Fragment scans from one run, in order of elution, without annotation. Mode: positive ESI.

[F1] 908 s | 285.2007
m/z | RelativeIntensity
:--- | :---
285.203 | 1000
177.120 | 53
252.112 | 48
257.152 | 46
133.088 | 43
159.971 | 43
191.181 | 43
134.084 | 39
239.756 | 39
251.184 | 39

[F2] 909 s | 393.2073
m/z | RelativeIntensity
:--- | :---
393.209 | 1000
147.072 | 131
298.944 | 127
277.176 | 125
279.314 | 108
153.057 | 100
265.178 | 96
329.831 | 94
379.394 | 94
378.352 | 92

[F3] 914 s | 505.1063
m/z | RelativeIntensity
:--- | :---
173.020 | 1000
323.053 | 345
151.038 | 211
174.021 | 194
355.077 | 163
205.048 | 99
138.073 | 86
372.055 | 79
152.039 | 78
156.091 | 78

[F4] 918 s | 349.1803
m/z | RelativeIntensity
:--- | :---
349.182 | 1000
218.901 | 73
289.863 | 70
341.991 | 67
313.983 | 66
316.822 | 66
319.979 | 63
132.939 | 61
53.901 | 55

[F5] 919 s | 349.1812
m/z | RelativeIntensity
:--- | :---
349.182 | 1000
347.237 | 111
250.191 | 51
166.997 | 50
227.080 | 50
158.963 | 48
249.120 | 48
279.233 | 48
310.189 | 46
151.106 | 45

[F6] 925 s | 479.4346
m/z | RelativeIntensity
:--- | :---
479.439 | 1000
461.433 | 494
321.325 | 321
462.432 | 284
421.356 | 197
477.417 | 195
225.143 | 143
477.320 | 118
467.730 | 112
125.107 | 104

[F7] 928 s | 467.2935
m/z | RelativeIntensity
:--- | :---
467.300 | 1000
400.717 | 107
278.235 | 94
403.379 | 92
233.132 | 85
439.861 | 83
465.258 | 83
221.057 | 80
359.968 | 80
411.325 | 78

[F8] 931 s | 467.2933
m/z | RelativeIntensity
:--- | :---
467.296 | 1000
185.899 | 60
304.995 | 60
209.159 | 53
457.727 | 53
465.210 | 51
129.968 | 50
383.271 | 50
406.268 | 50
285.885 | 46

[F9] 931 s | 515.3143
m/z | RelativeIntensity
:--- | :---
515.320 | 1000
185.037 | 95
281.911 | 84
450.974 | 84
321.115 | 81
242.916 | 79
283.970 | 79
423.812 | 76
235.153 | 65
403.913 | 65

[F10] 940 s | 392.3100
m/z | RelativeIntensity
:--- | :---
392.314 | 1000
390.290 | 356
119.086 | 293
389.281 | 288
331.188 | 262
295.215 | 257
390.252 | 251
80.956 | 246
277.309 | 246
304.944 | 241

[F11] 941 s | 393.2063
m/z | RelativeIntensity
:--- | :---
393.212 | 1000
390.307 | 194
391.281 | 136
389.023 | 99
387.239 | 95
332.966 | 93
329.261 | 84
390.418 | 81
143.057 | 74
283.003 | 74

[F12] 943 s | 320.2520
m/z | RelativeIntensity
:--- | :---
320.255 | 1000
228.757 | 98
191.146 | 92
205.086 | 84
310.306 | 84
259.171 | 81
200.881 | 78
97.968 | 76
150.915 | 76
192.124 | 72

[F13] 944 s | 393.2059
m/z | RelativeIntensity
:--- | :---
393.209 | 1000
390.286 | 149
391.301 | 110
328.177 | 85
366.737 | 85
179.107 | 82
317.289 | 82
296.209 | 81
381.745 | 73
381.014 | 72

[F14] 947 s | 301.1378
m/z | RelativeIntensity
:--- | :---
301.141 | 1000
283.177 | 129
299.186 | 105
280.865 | 96
172.868 | 74
152.806 | 71
259.167 | 71
215.029 | 68
240.219 | 67
185.132 | 66

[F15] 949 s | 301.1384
m/z | RelativeIntensity
:--- | :---
301.141 | 1000
179.184 | 85
111.866 | 76
196.167 | 65
232.235 | 65
187.999 | 63
285.266 | 63
174.907 | 60
200.230 | 60
218.866 | 57

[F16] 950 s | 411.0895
m/z | RelativeIntensity
:--- | :---
351.170 | 1000
259.299 | 829
350.364 | 763
388.970 | 724
380.736 | 684
409.330 | 684
409.378 | 618
129.991 | 592
191.182 | 579
220.164 | 579

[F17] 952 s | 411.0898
m/z | RelativeIntensity
:--- | :---
411.092 | 1000
409.392 | 67
371.153 | 54
337.198 | 52
272.250 | 51
350.781 | 45
177.166 | 44
281.697 | 44
367.230 | 44
163.144 | 39

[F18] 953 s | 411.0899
m/z | RelativeIntensity
:--- | :---
411.094 | 1000
409.384 | 173
408.322 | 61
150.139 | 60
205.190 | 59
109.101 | 58
282.199 | 58
235.871 | 54
377.732 | 51
133.100 | 49

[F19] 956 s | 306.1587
m/z | RelativeIntensity
:--- | :---
306.163 | 1000
149.022 | 593
98.989 | 164
185.978 | 141
206.955 | 141
230.848 | 136
195.212 | 133
237.767 | 130
94.975 | 128
126.959 | 123

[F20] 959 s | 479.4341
m/z | RelativeIntensity
:--- | :---
479.437 | 1000
461.426 | 494
462.432 | 265
421.358 | 181
234.036 | 78
422.363 | 76
200.136 | 68
423.371 | 67
371.796 | 63
322.327 | 61

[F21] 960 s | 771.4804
m/z | RelativeIntensity
:--- | :---
771.487 | 1000
321.151 | 120
498.283 | 112
570.885 | 97
768.469 | 97
215.090 | 95
448.770 | 88
549.266 | 88
559.039 | 88
685.379 | 88

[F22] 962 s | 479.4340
m/z | RelativeIntensity
:--- | :---
479.440 | 1000
461.431 | 677
462.428 | 374
421.371 | 196
463.433 | 165
225.145 | 132
321.328 | 128
477.421 | 125
423.359 | 117
323.344 | 116

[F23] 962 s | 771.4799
m/z | RelativeIntensity
:--- | :---
771.487 | 1000
226.954 | 113
648.455 | 89
284.246 | 80
287.135 | 80
216.105 | 78
767.555 | 76
324.051 | 73
393.881 | 73
436.232 | 73

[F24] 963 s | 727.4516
m/z | RelativeIntensity
:--- | :---
727.461 | 1000
685.454 | 83
229.113 | 81
297.239 | 78
483.345 | 75
633.419 | 73
329.184 | 70
698.332 | 69
626.326 | 66
658.349 | 66

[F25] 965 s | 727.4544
m/z | RelativeIntensity
:--- | :---
727.462 | 1000
685.439 | 79
300.901 | 69
313.279 | 61
389.253 | 60
463.259 | 58
159.924 | 53
318.223 | 53
392.807 | 52
686.478 | 52

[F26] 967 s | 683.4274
m/z | RelativeIntensity
:--- | :---
683.435 | 1000
598.329 | 60
681.497 | 47
215.117 | 46
459.374 | 45
460.753 | 42
200.132 | 39
648.166 | 39
536.330 | 38
441.745 | 35

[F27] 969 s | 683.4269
m/z | RelativeIntensity
:--- | :---
434.891 | 1000
352.794 | 814
158.958 | 786
629.852 | 757
295.160 | 743
543.698 | 743
645.230 | 729
241.238 | 686
271.155 | 671
317.198 | 657

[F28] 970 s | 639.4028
m/z | RelativeIntensity
:--- | :---
639.407 | 1000
637.425 | 43
554.300 | 34
553.298 | 32
226.951 | 28
297.248 | 28
637.121 | 27
365.192 | 24
611.715 | 23
462.992 | 22

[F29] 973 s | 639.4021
m/z | RelativeIntensity
:--- | :---
639.405 | 1000
297.241 | 69
553.286 | 69
257.136 | 52
460.520 | 52
184.079 | 50
195.006 | 49
362.923 | 49
610.687 | 47
249.873 | 44

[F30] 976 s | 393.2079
m/z | RelativeIntensity
:--- | :---
393.209 | 1000
389.736 | 120
340.124 | 106
297.253 | 95
187.057 | 91
175.034 | 89
355.168 | 89
121.924 | 87
129.986 | 78
260.962 | 78

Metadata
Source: Peltigera hymenina (lichen)
Instrument: maXis
Study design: Surface scrapes from 110 spots of a single Peltigera lichen piece were extracted and analysed by LC-MS/MS to map small molecules and assign them to the microbial producers. The runs are spatial samples of one specimen, with no treatment groups.
This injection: extract: 50:50 acetonitrile/water; material: lichen surface scrape; method: UHPLC C18, Maxis Q-TOF, positive ESI
Data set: Peltigera sp Lichen Average Surface Scrape
